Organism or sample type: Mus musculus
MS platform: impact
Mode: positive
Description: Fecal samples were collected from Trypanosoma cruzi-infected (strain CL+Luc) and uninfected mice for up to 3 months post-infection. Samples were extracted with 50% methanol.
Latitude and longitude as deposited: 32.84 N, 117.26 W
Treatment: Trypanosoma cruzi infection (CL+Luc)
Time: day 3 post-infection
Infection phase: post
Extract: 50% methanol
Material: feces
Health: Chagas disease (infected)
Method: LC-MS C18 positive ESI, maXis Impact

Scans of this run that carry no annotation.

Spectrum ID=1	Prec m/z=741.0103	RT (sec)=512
(87.052) 208
(99.087) 493
(103.045) 525
(108.093) 143
(115.083) 342
(117.097) 871
(147.071) 166
(157.111) 356
(157.126) 371
(175.138) 999
(186.130) 463
(205.112) 186
(215.149) 173
(233.181) 330
(263.152) 154
(291.219) 147
(313.201) 263
(361.185) 240
(371.237) 195
(389.254) 342
(419.226) 198
(429.282) 134
(447.292) 337
(477.268) 295
(505.333) 245
(535.313) 335
(593.348) 235
(651.393) 216
(652.397) 231
(679.456) 147
(709.434) 416
(714.489) 211
(714.991) 218
(737.497) 370
(738.014) 133
(739.460) 178
$$$$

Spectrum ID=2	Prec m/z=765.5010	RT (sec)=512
(59.060) 13
(87.051) 28
(99.087) 27
(103.045) 33
(108.091) 20
(115.081) 18
(117.097) 117
(157.109) 31
(175.138) 53
(176.143) 14
(177.118) 14
(186.128) 40
(215.153) 18
(233.181) 29
(313.202) 28
(331.213) 16
(347.169) 28
(371.243) 15
(377.218) 16
(389.252) 40
(405.214) 14
(447.297) 32
(448.300) 23
(487.327) 17
(505.336) 26
(521.293) 15
(563.372) 14
(579.337) 28
(621.410) 16
(637.376) 33
(695.426) 25
(696.423) 19
(736.487) 12
(753.452) 33
(763.550) 16
(765.499) 999
$$$$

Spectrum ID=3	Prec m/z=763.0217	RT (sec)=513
(87.052) 72
(99.087) 130
(103.046) 141
(108.093) 86
(115.083) 146
(117.097) 433
(133.090) 70
(148.008) 61
(157.110) 120
(157.127) 185
(163.103) 65
(165.089) 62
(175.140) 355
(186.130) 96
(215.151) 61
(233.179) 238
(313.200) 96
(331.216) 84
(347.169) 140
(389.253) 213
(405.211) 126
(447.291) 94
(463.252) 92
(505.334) 140
(521.300) 70
(579.340) 122
(637.383) 84
(695.418) 108
(736.508) 75
(736.992) 100
(753.469) 114
(754.462) 95
(759.009) 196
(759.513) 999
(760.012) 429
(760.523) 138
$$$$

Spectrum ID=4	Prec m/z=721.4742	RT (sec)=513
(87.049) 13
(99.087) 15
(103.045) 15
(115.081) 12
(117.097) 51
(133.093) 14
(157.107) 20
(157.127) 15
(161.087) 14
(175.140) 41
(177.119) 11
(186.131) 17
(233.180) 31
(291.223) 13
(299.149) 9
(313.203) 16
(317.162) 11
(331.216) 15
(375.204) 30
(389.249) 34
(433.242) 29
(434.246) 11
(447.291) 24
(491.285) 21
(492.289) 9
(505.337) 14
(549.325) 25
(607.374) 22
(665.409) 18
(666.419) 11
(692.470) 14
(692.977) 9
(718.796) 14
(719.478) 11
(719.518) 12
(721.475) 999
$$$$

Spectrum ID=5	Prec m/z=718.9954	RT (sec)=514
(99.085) 149
(103.044) 179
(108.092) 222
(115.082) 136
(117.098) 829
(133.091) 125
(157.126) 196
(161.087) 101
(175.139) 999
(176.139) 130
(186.129) 223
(215.150) 155
(233.177) 204
(234.179) 131
(291.227) 101
(313.208) 163
(331.212) 154
(371.245) 125
(375.202) 224
(389.253) 306
(433.248) 123
(447.295) 288
(491.287) 280
(492.298) 117
(505.342) 171
(549.330) 253
(563.387) 232
(607.366) 324
(622.426) 97
(665.410) 144
(666.411) 100
(692.961) 108
(715.481) 372
(715.997) 137
$$$$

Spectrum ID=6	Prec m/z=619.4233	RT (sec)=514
(87.052) 234
(89.067) 382
(99.088) 195
(108.093) 253
(117.097) 999
(133.091) 468
(157.108) 301
(157.128) 219
(166.096) 221
(175.139) 500
(177.117) 329
(233.182) 196
(235.122) 217
(291.220) 196
(313.200) 288
(359.222) 193
(371.249) 268
(389.254) 614
(447.291) 449
(481.273) 193
(491.293) 195
(505.336) 629
(563.391) 198
(583.394) 241
(597.337) 475
(616.069) 245
(617.460) 281
$$$$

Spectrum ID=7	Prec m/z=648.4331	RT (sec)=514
(117.099) 175
(131.075) 41
(133.092) 82
(157.106) 42
(157.128) 101
(166.096) 43
(175.137) 96
(177.118) 69
(197.122) 39
(213.126) 42
(313.205) 71
(331.211) 61
(389.255) 123
(390.262) 45
(405.240) 46
(447.298) 131
(499.303) 43
(505.336) 63
(563.378) 61
(590.735) 57
(591.069) 73
(591.395) 44
(612.418) 209
(612.915) 148
(613.429) 53
(627.359) 50
(645.083) 75
(645.413) 66
(645.464) 51
(648.427) 999
$$$$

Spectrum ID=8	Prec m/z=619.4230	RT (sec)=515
(89.067) 300
(115.081) 280
(117.098) 847
(133.092) 349
(157.110) 221
(157.128) 429
(166.096) 287
(175.139) 789
(233.180) 314
(313.203) 446
(331.215) 374
(371.245) 349
(389.250) 437
(426.250) 336
(447.295) 999
(448.294) 223
(481.265) 468
(484.290) 226
(503.328) 241
(505.336) 626
(513.319) 363
(539.306) 345
(542.334) 356
(542.840) 237
(549.352) 248
(563.377) 519
(597.344) 254
(617.463) 215
$$$$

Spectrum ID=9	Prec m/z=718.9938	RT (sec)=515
(87.051) 143
(99.088) 214
(103.045) 188
(115.082) 261
(117.097) 999
(157.111) 354
(175.139) 682
(176.139) 134
(186.125) 209
(215.148) 133
(233.178) 345
(255.158) 140
(313.204) 237
(331.216) 169
(332.212) 146
(375.200) 305
(389.255) 480
(433.248) 284
(447.294) 417
(491.290) 199
(505.338) 307
(506.348) 209
(549.326) 483
(550.333) 202
(563.388) 146
(607.370) 162
(658.777) 199
(665.418) 232
(666.412) 145
(692.474) 171
(692.972) 157
(699.111) 302
(715.492) 917
(715.989) 654
(717.092) 166
(717.435) 192
$$$$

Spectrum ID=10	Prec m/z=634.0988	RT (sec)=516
(99.089) 202
(108.092) 178
(115.081) 254
(117.097) 999
(131.074) 257
(133.090) 300
(144.082) 196
(157.108) 254
(157.127) 243
(175.138) 750
(177.117) 230
(186.129) 210
(233.182) 275
(255.155) 229
(313.206) 252
(331.210) 388
(371.244) 264
(389.251) 732
(447.296) 510
(448.301) 330
(505.339) 543
(506.338) 257
(535.330) 202
(563.374) 601
(576.041) 224
(583.321) 221
(593.379) 215
(603.404) 229
(621.419) 579
(631.406) 290
$$$$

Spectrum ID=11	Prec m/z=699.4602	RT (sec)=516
(87.051) 22
(89.065) 10
(99.086) 22
(108.092) 12
(115.080) 16
(117.061) 23
(117.098) 58
(133.091) 25
(157.109) 18
(157.128) 22
(175.139) 52
(233.180) 28
(371.236) 14
(389.223) 21
(389.255) 22
(447.261) 36
(481.260) 13
(505.322) 25
(563.344) 18
(564.364) 13
(621.400) 19
(639.421) 15
(644.098) 12
(651.445) 13
(669.418) 10
(670.451) 21
(670.958) 25
(679.423) 21
(680.430) 19
(681.452) 10
(696.440) 10
(697.083) 21
(697.421) 13
(697.749) 12
(699.460) 999
$$$$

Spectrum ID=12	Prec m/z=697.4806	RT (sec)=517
(89.069) 173
(99.087) 319
(115.083) 274
(117.060) 442
(117.096) 999
(133.094) 464
(157.111) 291
(157.128) 513
(175.138) 809
(177.118) 284
(186.128) 183
(233.179) 469
(255.157) 213
(313.202) 344
(331.209) 291
(389.250) 664
(419.266) 160
(426.274) 165
(429.276) 197
(447.256) 356
(447.294) 405
(448.264) 253
(449.282) 174
(505.300) 427
(506.303) 166
(521.329) 176
(563.345) 336
(621.390) 430
(639.770) 293
(640.094) 154
(669.406) 156
(670.461) 438
(670.957) 166
(679.427) 356
(694.473) 214
$$$$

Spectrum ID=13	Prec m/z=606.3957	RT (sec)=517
(87.051) 38
(89.067) 42
(115.082) 41
(117.096) 160
(144.085) 48
(157.108) 44
(157.128) 51
(175.138) 60
(177.115) 39
(233.181) 51
(313.205) 58
(331.215) 70
(371.249) 50
(389.253) 134
(404.740) 50
(429.292) 39
(447.294) 159
(462.285) 68
(491.304) 42
(495.282) 56
(505.337) 80
(506.340) 37
(520.323) 44
(549.350) 39
(553.319) 66
(563.374) 70
(578.366) 62
(603.377) 42
(603.414) 60
(604.375) 56
(604.693) 59
(606.397) 999
$$$$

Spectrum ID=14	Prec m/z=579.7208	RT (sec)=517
(81.040) 49
(87.052) 120
(99.088) 71
(103.044) 76
(115.082) 128
(117.097) 232
(133.092) 96
(157.129) 62
(175.137) 174
(177.115) 70
(233.176) 60
(313.207) 107
(331.211) 111
(363.165) 99
(371.242) 99
(389.252) 172
(393.215) 67
(447.293) 146
(479.259) 51
(505.339) 106
(506.332) 49
(537.294) 59
(563.378) 116
(576.711) 731
(577.048) 999
(577.287) 248
(577.380) 594
(577.711) 235
(578.046) 53
$$$$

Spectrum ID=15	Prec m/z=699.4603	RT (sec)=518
(81.038) 13
(81.075) 12
(87.052) 13
(89.067) 11
(99.086) 13
(115.082) 14
(117.060) 23
(117.096) 46
(175.138) 50
(186.127) 18
(233.179) 18
(291.220) 15
(306.285) 13
(313.199) 18
(331.178) 17
(331.211) 13
(389.219) 26
(389.254) 33
(390.227) 16
(447.264) 19
(447.292) 39
(505.296) 31
(505.333) 17
(563.343) 31
(621.381) 32
(622.379) 15
(639.429) 12
(639.758) 13
(644.749) 11
(670.466) 28
(670.969) 17
(671.462) 12
(679.420) 19
(697.084) 16
(697.419) 20
(699.461) 999
$$$$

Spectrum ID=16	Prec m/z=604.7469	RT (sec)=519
(87.050) 331
(89.065) 270
(115.080) 218
(117.097) 798
(133.092) 272
(175.137) 599
(177.117) 290
(186.129) 252
(210.122) 223
(255.160) 268
(313.203) 387
(331.211) 477
(371.247) 259
(375.215) 297
(389.248) 743
(404.246) 261
(429.287) 232
(437.237) 304
(447.292) 999
(448.303) 207
(462.278) 229
(491.808) 227
(495.280) 349
(505.337) 509
(553.324) 342
(563.378) 412
(601.377) 220
(601.735) 261
$$$$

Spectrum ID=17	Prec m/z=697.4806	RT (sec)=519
(87.051) 213
(89.067) 231
(117.061) 363
(117.098) 999
(133.091) 164
(157.108) 330
(157.127) 272
(175.139) 691
(176.141) 166
(177.117) 240
(186.129) 267
(233.180) 416
(291.223) 196
(331.169) 163
(331.212) 208
(389.220) 355
(389.253) 435
(390.256) 214
(447.263) 338
(447.291) 365
(505.304) 333
(505.329) 429
(506.303) 156
(563.338) 208
(563.379) 262
(564.345) 173
(621.384) 302
(639.428) 146
(639.760) 213
(640.094) 187
(670.456) 296
(670.958) 191
(679.433) 283
(680.438) 243
(693.971) 194
(694.436) 145
$$$$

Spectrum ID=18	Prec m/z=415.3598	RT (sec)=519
(95.091) 27
(109.072) 14
(123.086) 58
(151.081) 999
(152.084) 114
(153.083) 14
(173.101) 19
(177.095) 62
(191.111) 255
(192.116) 42
(205.129) 28
(300.884) 23
(415.357) 15
$$$$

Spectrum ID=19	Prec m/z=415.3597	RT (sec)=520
(123.085) 38
(151.081) 999
(152.085) 132
(153.088) 23
(177.096) 49
(191.111) 202
(192.113) 31
(205.127) 82
(206.130) 26
(413.292) 24
$$$$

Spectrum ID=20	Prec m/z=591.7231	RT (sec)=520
(87.051) 37
(89.066) 34
(117.096) 149
(133.090) 68
(157.105) 41
(175.138) 83
(233.179) 58
(255.163) 50
(279.236) 37
(313.201) 91
(331.213) 89
(389.251) 147
(393.211) 72
(411.247) 36
(440.268) 40
(447.294) 113
(448.300) 33
(498.315) 33
(505.336) 94
(509.286) 58
(527.336) 41
(563.382) 66
(567.340) 91
(588.625) 39
(589.027) 41
(589.377) 56
(589.696) 34
(590.023) 45
(591.720) 999
$$$$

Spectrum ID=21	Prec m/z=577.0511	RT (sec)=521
(87.051) 36
(89.070) 39
(117.098) 108
(133.091) 59
(157.128) 49
(175.139) 83
(177.119) 35
(233.178) 48
(313.204) 107
(331.213) 47
(349.185) 49
(371.242) 95
(389.254) 130
(418.258) 44
(429.285) 37
(446.277) 36
(447.294) 184
(448.300) 70
(476.301) 34
(505.321) 59
(523.317) 54
(534.334) 44
(563.380) 89
(574.031) 37
(574.356) 49
(574.707) 34
(577.046) 999
$$$$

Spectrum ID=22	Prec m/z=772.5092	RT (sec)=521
(81.038) 17
(87.050) 19
(99.086) 36
(103.045) 24
(108.091) 12
(115.082) 16
(117.097) 86
(147.071) 19
(157.108) 29
(157.128) 25
(172.096) 14
(175.138) 55
(186.130) 39
(205.111) 12
(233.180) 27
(313.202) 12
(331.209) 20
(361.188) 19
(371.240) 16
(389.252) 46
(419.228) 29
(429.279) 15
(447.296) 38
(477.271) 36
(505.330) 28
(535.304) 22
(563.379) 23
(593.348) 26
(594.357) 12
(651.393) 25
(652.389) 16
(709.436) 38
(710.438) 16
(767.476) 31
(768.486) 16
(772.508) 999
$$$$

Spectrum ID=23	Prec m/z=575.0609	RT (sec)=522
(87.050) 260
(89.068) 278
(117.098) 501
(133.090) 403
(144.081) 167
(157.126) 193
(175.137) 485
(177.118) 251
(313.206) 222
(331.210) 247
(349.183) 407
(371.245) 365
(389.250) 772
(407.228) 321
(409.245) 154
(418.260) 303
(445.277) 156
(447.293) 999
(447.777) 174
(465.269) 185
(505.331) 498
(512.314) 160
(534.346) 162
(563.374) 405
(571.702) 176
(572.372) 285
(573.359) 167
(573.434) 176
$$$$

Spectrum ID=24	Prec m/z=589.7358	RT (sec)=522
(89.066) 217
(99.089) 328
(115.080) 255
(117.097) 999
(157.129) 332
(166.098) 369
(175.139) 534
(331.212) 298
(371.231) 269
(382.232) 244
(389.253) 613
(393.216) 291
(429.284) 212
(447.296) 396
(487.326) 221
(505.339) 820
(512.301) 219
(527.331) 208
(563.379) 414
(567.332) 371
(586.379) 920
(586.710) 861
(587.051) 572
(587.374) 208
(587.422) 273
(587.553) 242
(587.713) 262
$$$$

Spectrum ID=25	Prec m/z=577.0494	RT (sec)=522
(87.053) 79
(89.068) 44
(99.084) 34
(115.082) 56
(117.096) 135
(133.091) 54
(144.083) 35
(175.138) 79
(233.179) 54
(313.200) 62
(331.212) 60
(349.190) 65
(371.242) 72
(389.251) 134
(407.224) 37
(418.259) 36
(429.285) 39
(447.294) 217
(476.296) 63
(505.335) 97
(505.825) 41
(506.343) 37
(534.335) 46
(563.375) 86
(575.035) 53
(575.333) 43
(575.379) 51
(575.433) 39
(577.047) 999
$$$$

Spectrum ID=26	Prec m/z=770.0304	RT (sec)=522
(87.052) 351
(99.088) 543
(108.093) 263
(115.082) 471
(117.097) 945
(147.070) 266
(157.127) 436
(172.096) 214
(175.138) 999
(177.118) 192
(186.130) 456
(205.114) 308
(215.149) 316
(233.179) 628
(291.217) 153
(313.204) 352
(331.218) 273
(361.187) 303
(389.252) 618
(419.228) 376
(447.297) 473
(477.264) 285
(505.342) 434
(535.313) 291
(536.314) 232
(563.379) 206
(593.351) 455
(621.425) 198
(651.392) 552
(709.434) 376
(710.448) 197
(737.497) 197
(766.517) 598
(767.021) 306
(767.157) 162
(767.479) 596
$$$$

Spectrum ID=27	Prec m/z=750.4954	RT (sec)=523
(99.087) 29
(103.045) 16
(108.091) 13
(117.098) 41
(133.092) 10
(157.108) 25
(157.130) 18
(175.138) 38
(186.128) 14
(215.151) 10
(233.180) 39
(291.218) 13
(313.203) 13
(375.201) 24
(389.255) 28
(390.263) 11
(433.246) 27
(447.297) 20
(491.287) 36
(505.334) 15
(506.335) 12
(549.329) 19
(563.379) 23
(564.376) 10
(607.370) 32
(665.407) 28
(666.408) 11
(679.461) 14
(723.452) 31
(724.464) 15
(747.485) 104
(747.820) 132
(748.157) 110
(748.490) 48
(748.825) 11
(750.495) 999
$$$$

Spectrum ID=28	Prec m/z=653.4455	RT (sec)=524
(99.087) 375
(115.081) 378
(117.098) 999
(133.092) 714
(144.080) 183
(157.129) 564
(166.095) 333
(175.139) 498
(177.118) 308
(233.180) 509
(313.203) 210
(331.212) 281
(377.220) 226
(389.254) 536
(390.257) 225
(405.247) 178
(429.282) 216
(433.276) 241
(447.295) 511
(448.300) 215
(505.335) 388
(525.287) 215
(563.373) 365
(564.354) 226
(583.330) 196
(595.400) 323
(623.401) 208
(641.373) 323
(650.426) 306
(650.499) 866
(650.740) 298
(651.422) 295
(651.501) 661
(651.753) 196
$$$$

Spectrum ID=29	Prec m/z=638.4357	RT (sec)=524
(87.051) 355
(89.067) 385
(99.086) 249
(115.083) 392
(117.096) 999
(133.091) 499
(157.129) 255
(175.137) 817
(177.118) 394
(221.146) 271
(233.181) 402
(313.202) 400
(331.211) 338
(371.244) 389
(389.254) 418
(393.212) 255
(433.258) 357
(447.296) 848
(463.287) 273
(495.241) 259
(505.340) 606
(563.381) 528
(597.354) 324
(625.383) 257
(635.410) 738
(635.746) 428
(636.416) 349
$$$$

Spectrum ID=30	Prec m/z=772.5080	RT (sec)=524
(87.052) 24
(99.087) 19
(103.047) 19
(115.083) 26
(117.097) 88
(157.110) 36
(157.128) 27
(172.095) 15
(175.138) 94
(186.129) 50
(205.110) 17
(215.149) 30
(233.180) 48
(263.154) 15
(273.191) 18
(313.207) 19
(331.216) 15
(361.188) 31
(389.253) 37
(419.228) 28
(445.285) 14
(447.295) 39
(448.302) 14
(477.271) 25
(505.336) 51
(535.314) 23
(563.373) 20
(593.348) 51
(621.414) 23
(651.393) 23
(652.400) 13
(709.442) 41
(743.510) 14
(747.482) 16
(767.472) 45
(772.509) 999
$$$$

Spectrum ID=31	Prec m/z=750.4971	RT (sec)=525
(99.088) 14
(103.047) 15
(117.098) 54
(157.108) 27
(157.126) 25
(161.087) 10
(175.140) 41
(179.105) 11
(186.130) 18
(215.149) 10
(219.125) 13
(233.179) 31
(313.199) 15
(331.211) 14
(371.242) 15
(375.201) 16
(389.254) 27
(433.241) 20
(447.297) 36
(491.279) 19
(505.328) 22
(549.324) 25
(563.372) 17
(607.365) 28
(665.406) 34
(666.415) 12
(688.131) 13
(723.453) 25
(724.456) 13
(747.144) 13
(747.488) 132
(747.821) 138
(748.158) 110
(748.491) 57
(748.831) 24
(750.496) 999
$$$$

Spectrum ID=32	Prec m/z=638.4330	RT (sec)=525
(87.052) 398
(89.067) 378
(115.084) 285
(117.098) 999
(133.091) 481
(144.083) 241
(157.126) 231
(175.139) 573
(186.129) 288
(233.181) 513
(339.191) 225
(389.253) 554
(397.237) 238
(426.258) 260
(429.286) 282
(433.270) 327
(447.292) 628
(448.299) 234
(481.266) 420
(505.335) 440
(539.305) 354
(563.378) 691
(597.354) 433
(621.418) 351
(635.425) 337
(635.752) 367
(636.417) 223
$$$$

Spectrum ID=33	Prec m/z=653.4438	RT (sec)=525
(87.053) 213
(89.067) 379
(99.085) 318
(117.097) 999
(133.091) 417
(144.082) 262
(157.110) 257
(157.127) 287
(175.138) 603
(233.174) 237
(313.204) 370
(331.211) 517
(389.250) 509
(447.295) 672
(448.272) 367
(505.335) 567
(525.288) 453
(535.338) 305
(563.373) 470
(583.318) 242
(595.370) 233
(621.414) 354
(641.375) 374
(642.393) 255
(650.085) 419
(650.421) 361
(650.503) 672
(651.417) 293
(651.507) 269
$$$$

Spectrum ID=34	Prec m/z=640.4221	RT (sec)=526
(87.052) 28
(89.068) 38
(99.086) 43
(117.097) 136
(133.093) 68
(157.109) 62
(166.096) 42
(175.138) 69
(313.203) 31
(331.217) 51
(389.252) 120
(397.231) 43
(426.258) 42
(447.292) 138
(505.337) 84
(513.318) 51
(539.303) 42
(542.335) 45
(563.376) 65
(585.727) 28
(597.346) 62
(611.328) 27
(621.420) 43
(637.399) 36
(637.733) 68
(638.061) 39
(638.399) 42
(638.720) 40
(640.421) 999
$$$$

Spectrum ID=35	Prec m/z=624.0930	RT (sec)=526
(87.052) 466
(89.067) 253
(99.088) 399
(115.081) 395
(117.096) 999
(133.091) 625
(157.108) 239
(157.128) 233
(175.137) 801
(177.117) 722
(233.179) 355
(255.158) 236
(313.203) 428
(331.213) 323
(371.241) 265
(389.252) 714
(437.235) 428
(447.291) 798
(505.338) 939
(553.313) 265
(563.372) 377
(578.368) 294
(579.370) 301
(607.394) 250
(611.369) 329
(620.741) 309
(621.070) 498
(621.418) 536
(622.033) 990
(622.421) 245
$$$$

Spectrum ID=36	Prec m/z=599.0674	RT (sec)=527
(115.081) 83
(117.097) 227
(133.089) 76
(157.128) 141
(175.139) 165
(233.177) 77
(235.122) 76
(313.204) 95
(331.211) 137
(363.164) 90
(367.208) 70
(371.240) 97
(389.250) 245
(421.207) 147
(447.292) 222
(448.300) 98
(454.271) 125
(479.251) 106
(487.325) 80
(505.335) 123
(512.307) 85
(537.291) 89
(563.373) 78
(581.715) 72
(595.340) 96
(595.379) 81
(595.709) 82
(596.057) 702
(596.393) 999
(596.727) 470
(597.061) 197
(597.405) 80
$$$$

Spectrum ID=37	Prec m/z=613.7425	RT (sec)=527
(87.051) 51
(89.067) 40
(99.088) 35
(103.047) 45
(115.080) 61
(117.096) 97
(133.093) 46
(157.106) 24
(175.139) 64
(177.110) 27
(233.178) 55
(255.157) 28
(313.202) 62
(371.242) 39
(389.248) 53
(407.197) 41
(418.236) 29
(437.241) 26
(447.293) 139
(448.296) 28
(465.235) 32
(476.780) 27
(505.307) 33
(505.339) 49
(523.278) 26
(563.382) 48
(581.323) 30
(610.389) 51
(610.734) 889
(611.068) 999
(611.403) 561
(611.743) 290
(611.905) 32
(612.070) 54
$$$$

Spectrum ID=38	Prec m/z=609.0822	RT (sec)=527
(87.052) 330
(89.066) 333
(103.043) 244
(115.081) 296
(117.097) 999
(133.092) 510
(157.128) 344
(166.098) 247
(175.137) 513
(177.118) 395
(233.179) 355
(331.208) 364
(371.242) 233
(389.254) 578
(390.256) 222
(393.206) 227
(429.286) 211
(447.296) 843
(448.292) 222
(451.260) 230
(469.293) 225
(505.343) 509
(506.341) 204
(509.296) 248
(563.376) 385
(567.333) 234
(606.070) 535
(606.396) 671
$$$$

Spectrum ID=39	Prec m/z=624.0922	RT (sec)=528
(87.052) 257
(89.067) 244
(99.087) 264
(115.081) 315
(117.098) 999
(133.092) 450
(175.139) 471
(177.117) 195
(255.160) 167
(313.202) 430
(331.209) 256
(371.244) 211
(389.253) 707
(390.263) 264
(433.263) 225
(437.236) 401
(447.293) 617
(462.286) 192
(491.306) 372
(495.283) 187
(505.335) 573
(506.334) 180
(520.325) 189
(520.828) 166
(549.347) 210
(549.849) 163
(553.321) 235
(563.380) 420
(611.365) 417
(620.729) 198
(621.415) 450
(622.024) 639
(622.425) 243
$$$$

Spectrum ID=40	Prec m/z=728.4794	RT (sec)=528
(81.039) 13
(89.067) 19
(99.087) 39
(115.082) 23
(117.061) 19
(117.096) 75
(118.102) 11
(133.092) 18
(157.126) 34
(175.101) 15
(175.139) 47
(186.129) 19
(233.179) 30
(313.202) 26
(331.176) 11
(331.212) 24
(371.232) 11
(389.213) 26
(389.252) 28
(429.290) 11
(447.255) 31
(447.293) 47
(505.303) 44
(563.345) 25
(564.338) 12
(621.382) 25
(673.789) 10
(679.427) 33
(680.421) 11
(681.428) 15
(699.474) 22
(699.976) 12
(703.466) 25
(703.793) 13
(704.453) 14
(728.481) 999
$$$$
